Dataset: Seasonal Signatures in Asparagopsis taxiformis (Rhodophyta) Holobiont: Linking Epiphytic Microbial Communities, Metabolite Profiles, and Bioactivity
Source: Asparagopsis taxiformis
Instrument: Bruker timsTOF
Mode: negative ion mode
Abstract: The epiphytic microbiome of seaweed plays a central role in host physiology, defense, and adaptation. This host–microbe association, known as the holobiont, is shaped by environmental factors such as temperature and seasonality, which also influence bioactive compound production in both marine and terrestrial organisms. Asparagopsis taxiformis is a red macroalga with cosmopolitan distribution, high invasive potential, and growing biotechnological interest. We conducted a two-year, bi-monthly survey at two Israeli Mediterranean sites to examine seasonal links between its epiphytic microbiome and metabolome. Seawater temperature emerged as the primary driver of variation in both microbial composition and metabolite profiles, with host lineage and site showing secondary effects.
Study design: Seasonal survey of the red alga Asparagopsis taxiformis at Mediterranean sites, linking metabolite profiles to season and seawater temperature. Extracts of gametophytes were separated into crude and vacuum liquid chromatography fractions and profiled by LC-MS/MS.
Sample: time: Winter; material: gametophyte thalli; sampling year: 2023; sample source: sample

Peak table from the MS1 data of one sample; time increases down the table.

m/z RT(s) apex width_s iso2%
512.6840 379 2.7e3 17 -
816.5783 379 2.3e3 6 -
688.9340 379 2.2e3 5 -
582.6979 379 2.1e3 7 -
572.7003 379 2.0e3 5 -
812.5835 379 2.0e3 7 -
700.5133 379 1.7e3 7 -
498.6697 379 1.7e3 33 -
688.6340 379 1.3e3 5 -
594.6085 380 5.9e3 28 -
686.9360 380 5.5e3 8 -
684.9382 380 4.4e3 8 -
310.8387 380 3.1e3 8 -
605.0116 380 3.1e3 6 -
722.4356 380 3.1e3 6 -
250.7538 380 3.0e3 19 -
624.5578 380 2.9e3 6 -
724.4329 380 2.9e3 5 -
644.5095 380 2.8e3 6 -
566.6815 380 1.8e3 5 -
378.9009 380 1.6e3 10 -
690.6324 380 1.6e3 20 -
692.6303 380 1.4e3 8 -
592.6094 381 6.7e3 30 -
622.5588 381 4.3e3 7 -
620.5611 381 3.8e3 9 -
239.0597 381 3.6e3 6 -
420.9794 381 3.6e3 6 -
514.8013 381 3.0e3 9 -
468.6762 381 2.3e3 47 -
618.5639 381 2.1e3 6 -
432.7581 381 2.1e3 38 -
514.6819 381 2.0e3 18 -
544.7916 382 4.0e3 8 -
546.7902 382 3.6e3 6 -
624.7008 382 3.3e3 6 -
704.6289 382 3.0e3 6 -
706.6262 382 2.9e3 7 -
512.8018 382 2.7e3 11 -
622.7033 382 2.2e3 8 -
